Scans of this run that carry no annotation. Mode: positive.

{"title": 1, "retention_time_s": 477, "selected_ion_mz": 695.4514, "peaks": [[191.0466, 197], [191.0833, 121], [203.0834, 106], [231.1210, 116], [299.1512, 183], [301.1655, 364], [302.1694, 118], [313.2006, 135], [315.1475, 213], [315.1824, 352], [317.1614, 251], [325.2051, 108], [326.2085, 176], [327.2140, 183], [329.1989, 130], [339.1853, 115], [341.1983, 569], [342.2001, 175], [343.1738, 237], [343.2145, 1000], [344.1823, 128], [344.2184, 171], [355.1783, 122], [357.1937, 256], [358.1966, 111], [359.2116, 449], [360.2110, 157], [373.1919, 128], [375.2059, 524], [376.2092, 129], [389.1939, 113], [509.4521, 347], [510.4590, 157], [567.5552, 108], [635.3908, 141], [693.4315, 175]]}

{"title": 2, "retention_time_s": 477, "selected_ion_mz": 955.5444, "peaks": [[184.0527, 5], [333.2303, 6], [347.0907, 7], [365.0976, 6], [517.2749, 9], [679.3305, 101], [680.3314, 28], [681.3443, 8], [793.4877, 9], [794.5065, 7], [955.5455, 1000]]}

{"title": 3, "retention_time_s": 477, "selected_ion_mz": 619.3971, "peaks": [[125.9646, 34], [269.9220, 32], [289.9302, 62], [290.9150, 33], [291.9263, 35], [311.9355, 38], [329.9485, 35], [331.9428, 100], [333.9392, 35], [351.9521, 79], [352.9345, 36], [353.9472, 37], [373.9551, 37], [391.9675, 31], [393.9630, 214], [395.9587, 39], [413.9709, 122], [415.9658, 127], [416.9514, 30], [455.9830, 185], [457.9791, 62], [475.9899, 243], [477.9843, 400], [478.9806, 35], [540.0034, 1000], [541.0087, 97], [558.0134, 320]]}

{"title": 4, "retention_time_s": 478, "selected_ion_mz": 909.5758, "peaks": [[184.0516, 47], [207.9802, 33], [390.0254, 38], [459.3018, 101], [653.3167, 61], [654.3199, 41], [655.3271, 35], [657.3451, 40], [744.4774, 32], [849.5817, 38], [851.5590, 41], [905.5294, 467], [906.5315, 1000], [907.5349, 463], [909.5735, 424]]}

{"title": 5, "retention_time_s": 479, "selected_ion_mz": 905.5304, "peaks": [[85.0686, 9], [104.0747, 10], [113.0668, 21], [149.1076, 8], [169.0675, 8], [184.0522, 41], [207.9809, 12], [313.2623, 97], [314.2667, 24], [323.2120, 51], [325.2013, 10], [347.0863, 9], [390.0310, 16], [425.3273, 13], [425.3563, 11], [429.2690, 8], [478.3289, 9], [541.3675, 31], [561.4545, 80], [562.4558, 20], [579.4608, 9], [587.5466, 25], [588.5489, 13], [653.3118, 52], [654.3206, 24], [655.3275, 46], [656.3347, 11], [657.3533, 9], [743.4678, 19], [744.4741, 8], [851.5811, 11], [892.6096, 9], [902.6322, 15], [903.6106, 14], [903.7222, 11], [905.5298, 1000]]}

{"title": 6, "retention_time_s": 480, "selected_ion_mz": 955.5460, "peaks": [[307.2164, 6], [347.0832, 7], [541.3645, 10], [653.3150, 66], [654.3173, 24], [655.3251, 6], [679.3300, 15], [680.3342, 8], [705.3516, 20], [706.3506, 10], [793.4899, 13], [794.4914, 7], [955.5457, 1000]]}

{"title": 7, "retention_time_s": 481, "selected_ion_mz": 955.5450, "peaks": [[307.2151, 6], [347.0862, 9], [491.2573, 7], [541.3657, 10], [653.3166, 87], [654.3208, 25], [655.3256, 7], [679.3310, 7], [705.3462, 31], [706.3487, 14], [793.4927, 15], [794.4958, 5], [955.5448, 1000]]}

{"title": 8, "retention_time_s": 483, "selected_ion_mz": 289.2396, "peaks": [[79.0202, 317], [81.0366, 402], [91.0221, 261], [93.0377, 923], [95.0538, 763], [105.0393, 922], [107.0555, 1000], [109.0342, 171], [109.0719, 602], [119.0562, 740], [121.0732, 997], [123.0889, 560], [131.0576, 280], [133.0749, 594], [135.0901, 706], [137.0699, 249], [137.1055, 151], [145.0749, 551], [147.0916, 659], [149.1082, 1000], [150.1108, 185], [157.0770, 264], [159.0931, 677], [161.1094, 608], [163.1242, 299], [171.0953, 217], [173.1100, 487], [175.1247, 479], [185.1111, 153], [187.1273, 279], [189.1443, 171], [201.1426, 275], [215.1619, 216], [243.0858, 198], [271.2263, 296], [289.2390, 473]]}

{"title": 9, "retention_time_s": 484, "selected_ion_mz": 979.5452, "peaks": [[140.0447, 6], [147.0914, 6], [184.0516, 16], [339.1819, 7], [343.2167, 11], [405.1302, 11], [515.2544, 7], [541.3611, 7], [543.2826, 8], [603.4075, 6], [677.3166, 48], [678.3257, 26], [679.3120, 10], [705.3458, 39], [706.3454, 10], [818.4998, 7], [977.5852, 9], [979.5447, 1000]]}

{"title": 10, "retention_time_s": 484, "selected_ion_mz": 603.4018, "peaks": [[107.0565, 41], [109.0698, 58], [119.0572, 63], [120.0264, 73], [123.0880, 43], [159.0923, 42], [161.0728, 56], [162.0752, 42], [173.1089, 87], [175.0868, 260], [177.0676, 56], [189.1030, 49], [191.0465, 138], [217.1023, 59], [227.1629, 45], [243.1188, 74], [257.1376, 68], [283.1946, 45], [285.1317, 151], [299.1483, 106], [300.1554, 177], [301.1647, 287], [302.1675, 65], [311.2200, 62], [325.2007, 74], [326.2126, 114], [403.2528, 49], [499.2114, 39], [527.1983, 57], [542.3679, 41], [543.3599, 43], [557.4335, 42], [585.3879, 100], [601.3428, 46], [601.3981, 82], [603.4001, 1000]]}

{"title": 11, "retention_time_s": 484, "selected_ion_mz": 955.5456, "peaks": [[79.0196, 18], [83.0167, 20], [103.0068, 20], [133.0784, 20], [161.1089, 25], [175.0898, 45], [184.0541, 44], [255.1039, 19], [267.1968, 18], [301.1652, 29], [313.2680, 25], [317.1605, 37], [331.2153, 77], [357.1980, 18], [359.1725, 21], [359.2410, 26], [360.2205, 22], [390.0215, 43], [518.4922, 24], [521.5180, 20], [542.3542, 22], [560.3599, 31], [561.3562, 19], [621.3974, 21], [623.3984, 18], [637.4053, 23], [643.4452, 29], [653.3157, 86], [705.3645, 28], [818.6205, 27], [938.6292, 63], [939.6230, 20], [952.5807, 24], [952.6415, 21], [953.6509, 29], [955.5453, 1000]]}

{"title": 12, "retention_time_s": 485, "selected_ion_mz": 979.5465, "peaks": [[107.0556, 28], [123.0561, 32], [132.0744, 26], [154.0310, 24], [184.0522, 81], [191.1201, 22], [193.0604, 25], [283.1872, 23], [288.2270, 25], [303.2246, 26], [317.1612, 28], [325.2021, 29], [327.2175, 32], [329.1581, 29], [333.2278, 22], [341.1931, 40], [343.2122, 75], [344.2173, 23], [344.2493, 22], [357.1907, 56], [359.2142, 46], [361.2279, 25], [369.2001, 24], [397.2343, 27], [403.2521, 55], [523.3049, 23], [583.2420, 23], [677.3179, 122], [678.3279, 36], [679.3442, 62], [697.5381, 24], [705.3516, 70], [975.6702, 25], [976.6965, 24], [977.5966, 29], [979.5463, 1000]]}

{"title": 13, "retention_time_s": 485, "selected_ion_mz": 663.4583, "peaks": [[147.9898, 74], [203.0854, 97], [217.1011, 94], [231.1186, 86], [243.1185, 80], [285.1706, 101], [301.1663, 100], [315.1466, 100], [315.1736, 68], [317.1603, 148], [321.2356, 85], [325.2047, 220], [326.2078, 88], [327.2146, 148], [329.1946, 66], [341.1997, 441], [342.2065, 285], [343.1782, 299], [343.2130, 1000], [344.1839, 93], [344.2150, 241], [345.1943, 79], [345.2292, 81], [357.1941, 237], [359.2096, 645], [360.2129, 140], [361.2233, 124], [375.2022, 155], [535.5251, 115], [603.3988, 169], [605.4087, 88], [606.4152, 68], [645.4546, 138], [660.4354, 135], [661.4452, 558], [663.4615, 614]]}

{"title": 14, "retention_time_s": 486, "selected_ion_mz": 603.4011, "peaks": [[107.0571, 55], [135.0925, 110], [145.0777, 49], [147.0932, 55], [149.0733, 49], [149.1066, 59], [159.0551, 48], [163.1258, 60], [171.0952, 57], [175.0859, 101], [176.0930, 46], [191.0460, 60], [197.1132, 69], [213.1466, 49], [215.0835, 55], [215.1221, 48], [217.1030, 50], [243.1142, 48], [257.1358, 65], [258.1386, 48], [283.1532, 51], [285.1343, 92], [299.1506, 92], [300.1577, 245], [301.1652, 231], [302.1713, 64], [315.1473, 89], [325.2032, 172], [326.2128, 188], [403.2535, 87], [527.2054, 49], [573.3353, 46], [574.3340, 46], [585.3947, 98], [601.3950, 97], [603.4006, 1000]]}

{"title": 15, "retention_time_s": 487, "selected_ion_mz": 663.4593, "peaks": [[175.0880, 80], [191.0864, 84], [217.1013, 162], [231.1208, 136], [278.2699, 84], [299.1514, 96], [301.1660, 121], [315.1465, 77], [317.1616, 173], [321.2310, 87], [325.1999, 146], [326.2097, 162], [327.1786, 122], [327.2158, 168], [329.1957, 77], [341.1991, 283], [342.2051, 271], [343.1800, 540], [343.2132, 1000], [344.1848, 107], [344.2172, 240], [345.1913, 123], [357.1928, 269], [358.1996, 82], [359.2078, 513], [360.2153, 155], [361.2250, 163], [373.1919, 91], [375.2054, 103], [535.5218, 87], [538.5147, 94], [603.4017, 108], [605.4140, 89], [660.4363, 146], [661.4431, 465], [663.4591, 722]]}

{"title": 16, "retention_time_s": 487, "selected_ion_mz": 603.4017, "peaks": [[81.0341, 87], [109.0351, 71], [119.0581, 205], [121.0730, 92], [135.0874, 86], [137.0707, 109], [147.0906, 138], [159.0935, 87], [169.0806, 74], [171.0941, 111], [173.0721, 70], [173.1106, 90], [175.0515, 82], [175.0907, 143], [183.0980, 72], [189.1053, 107], [191.0484, 139], [217.0981, 76], [227.1641, 87], [246.1042, 102], [257.1348, 209], [257.1746, 73], [284.1580, 102], [285.1344, 188], [299.1487, 145], [300.1574, 225], [301.1656, 141], [302.1676, 73], [325.2058, 83], [326.2147, 135], [327.2130, 130], [527.1973, 111], [601.3816, 200], [601.4296, 102], [601.5167, 86], [603.4011, 1000]]}

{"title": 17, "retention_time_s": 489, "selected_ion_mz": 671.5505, "peaks": [[109.0700, 63], [119.0564, 36], [121.0735, 44], [126.0026, 45], [133.0741, 54], [135.0890, 36], [147.0907, 44], [147.9862, 60], [245.2114, 51], [262.2383, 666], [263.2402, 99], [264.2530, 87], [280.2551, 36], [308.2821, 293], [309.2890, 44], [341.1984, 97], [355.1797, 48], [355.2130, 83], [356.1841, 38], [357.1974, 83], [362.3365, 60], [528.5102, 958], [529.5185, 386], [530.5218, 169], [546.5236, 1000], [547.5238, 398], [548.5327, 155], [549.5372, 43], [562.5224, 54], [578.1651, 42], [653.5435, 66], [668.5218, 46], [668.5801, 54], [669.2134, 55], [669.4182, 57], [669.5256, 62]]}

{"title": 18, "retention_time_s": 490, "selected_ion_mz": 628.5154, "peaks": [[81.0348, 29], [84.9953, 105], [95.0529, 35], [109.0722, 39], [121.0730, 15], [144.0775, 53], [145.0249, 99], [145.0782, 33], [151.1225, 78], [161.1095, 21], [169.1364, 71], [170.1407, 16], [173.1103, 19], [175.1260, 18], [185.1120, 16], [204.1050, 30], [211.1296, 15], [239.2204, 23], [257.2336, 18], [327.2136, 18], [339.1829, 29], [341.1990, 55], [343.1791, 16], [343.2147, 83], [372.2664, 20], [482.2057, 29], [511.2351, 42], [512.2385, 41], [556.2262, 40], [610.5138, 14], [613.4561, 18], [625.0383, 40], [625.4209, 43], [626.4271, 35], [626.5417, 18], [628.5166, 1000]]}

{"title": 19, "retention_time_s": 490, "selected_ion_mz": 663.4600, "peaks": [[191.0853, 84], [233.1360, 97], [301.1668, 145], [315.1429, 89], [317.1586, 150], [321.2329, 220], [322.2352, 73], [325.2019, 225], [326.2082, 197], [327.1856, 81], [327.2180, 231], [329.1940, 74], [331.2173, 84], [341.1992, 411], [342.2030, 167], [343.1788, 513], [343.2136, 1000], [344.1821, 91], [344.2162, 141], [345.1980, 74], [357.1928, 418], [358.2001, 122], [359.2093, 447], [360.2120, 198], [361.2248, 132], [373.1892, 86], [374.1909, 82], [375.2058, 145], [377.1921, 70], [535.5259, 117], [603.4055, 85], [605.4150, 81], [660.4322, 127], [660.5259, 108], [661.4405, 579], [663.4615, 671]]}

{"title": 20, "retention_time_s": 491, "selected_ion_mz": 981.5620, "peaks": [[347.0869, 8], [679.3315, 71], [680.3374, 21], [705.3499, 23], [706.3495, 16], [819.5170, 9], [820.5062, 7], [981.5617, 1000]]}

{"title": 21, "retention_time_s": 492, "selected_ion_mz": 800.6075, "peaks": [[104.0763, 137], [119.0567, 44], [121.0722, 34], [132.0752, 90], [133.0740, 37], [135.0920, 27], [147.0921, 32], [159.0929, 40], [161.1089, 49], [175.1261, 45], [184.0523, 861], [185.0558, 117], [186.0583, 26], [187.1262, 27], [241.1789, 31], [259.1920, 28], [267.1975, 29], [285.2077, 43], [333.2319, 232], [334.2351, 73], [359.2485, 47], [635.4667, 33], [797.6305, 58], [798.6327, 36], [800.6085, 1000]]}

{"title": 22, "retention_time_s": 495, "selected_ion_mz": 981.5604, "peaks": [[173.0750, 10], [184.0500, 9], [187.1269, 10], [189.1046, 9], [222.1028, 11], [285.1667, 12], [299.1474, 13], [301.1622, 8], [327.2224, 8], [329.1960, 8], [339.2005, 8], [341.1966, 15], [343.1779, 9], [343.2156, 10], [347.2478, 9], [357.1949, 28], [359.2142, 8], [361.2650, 8], [375.1612, 9], [444.1768, 17], [518.4960, 9], [585.4091, 9], [603.4135, 8], [620.3785, 9], [631.4624, 9], [645.4439, 11], [679.3267, 83], [680.3376, 22], [682.3604, 8], [705.3464, 21], [708.4614, 8], [783.5690, 10], [810.6151, 9], [819.5035, 14], [979.5392, 18], [981.5601, 1000]]}

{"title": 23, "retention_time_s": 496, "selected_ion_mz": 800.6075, "peaks": [[104.0764, 155], [132.0749, 73], [178.0858, 27], [184.0521, 784], [185.0549, 98], [797.6245, 62], [800.6081, 1000]]}

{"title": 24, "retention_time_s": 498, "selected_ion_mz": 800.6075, "peaks": [[104.0767, 153], [132.0753, 96], [184.0524, 766], [185.0562, 116], [797.6315, 58], [800.6071, 1000]]}

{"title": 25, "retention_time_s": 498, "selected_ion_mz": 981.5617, "peaks": [[93.0389, 8], [133.0743, 15], [147.0926, 8], [171.0897, 7], [184.0516, 20], [233.0967, 9], [242.1444, 7], [285.2042, 7], [300.1690, 10], [301.1641, 8], [308.2272, 7], [325.2053, 8], [341.1973, 10], [342.2092, 7], [343.2177, 14], [359.2085, 17], [361.2274, 11], [375.2032, 9], [405.1322, 7], [646.4074, 9], [653.3137, 44], [654.3242, 16], [662.4368, 8], [663.4545, 17], [665.3733, 8], [679.3180, 12], [705.3325, 14], [706.2347, 13], [731.3639, 54], [732.3670, 11], [763.5063, 8], [819.5173, 28], [820.5164, 12], [839.4805, 7], [978.6094, 10], [981.5607, 1000]]}

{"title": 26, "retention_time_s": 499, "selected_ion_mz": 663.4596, "peaks": [[147.9900, 85], [188.0952, 63], [191.0830, 65], [217.1029, 68], [283.1822, 49], [286.1744, 55], [299.1809, 74], [300.1594, 50], [301.1654, 91], [315.1441, 92], [317.1607, 112], [325.2044, 170], [326.2083, 140], [327.1843, 110], [327.2206, 145], [341.1984, 373], [342.2045, 249], [343.1788, 103], [343.2141, 845], [344.2173, 205], [345.1921, 61], [357.1944, 338], [358.1957, 104], [359.2098, 463], [360.2130, 110], [361.2271, 93], [374.1979, 62], [375.2052, 103], [517.5139, 69], [535.5235, 61], [603.4017, 113], [604.4073, 71], [605.4146, 93], [660.4384, 130], [661.4457, 658], [663.4604, 1000]]}

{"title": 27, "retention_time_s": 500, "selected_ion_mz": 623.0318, "peaks": [[289.9311, 51], [331.9423, 82], [351.9501, 63], [353.9448, 50], [393.9629, 182], [413.9698, 118], [415.9644, 100], [455.9830, 184], [457.9767, 45], [475.9892, 187], [477.9852, 315], [478.9848, 39], [540.0038, 847], [541.0066, 84], [558.0147, 270], [623.0320, 1000]]}

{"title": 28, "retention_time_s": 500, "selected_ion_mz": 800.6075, "peaks": [[104.0761, 167], [132.0751, 66], [184.0521, 707], [185.0555, 109], [797.6285, 52], [798.6358, 24], [800.6071, 1000]]}

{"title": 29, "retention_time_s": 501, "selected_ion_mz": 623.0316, "peaks": [[125.9644, 36], [289.9305, 55], [331.9430, 110], [351.9513, 70], [353.9467, 41], [393.9635, 207], [413.9704, 123], [415.9665, 114], [455.9828, 181], [457.9784, 51], [475.9890, 191], [477.9858, 335], [478.9848, 38], [540.0040, 879], [541.0071, 108], [558.0146, 289], [623.0314, 1000]]}

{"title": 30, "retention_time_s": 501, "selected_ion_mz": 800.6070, "peaks": [[104.0767, 160], [132.0755, 75], [184.0523, 694], [185.0562, 109], [741.4570, 21], [797.6251, 55], [798.6311, 22], [800.6085, 1000]]}

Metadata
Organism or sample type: Sarcophyton trocheliophorum
MS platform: maXis
Latitude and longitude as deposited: 7.31 N, 134.52 E
Extract: dichloromethane-methanol (1:1)
Setting: KB Channel
Material: soft coral crude extract
Method: C18 reverse phase, ESI positive, maXis
Study: Sarcophyton coral samples from Palau
MassIVE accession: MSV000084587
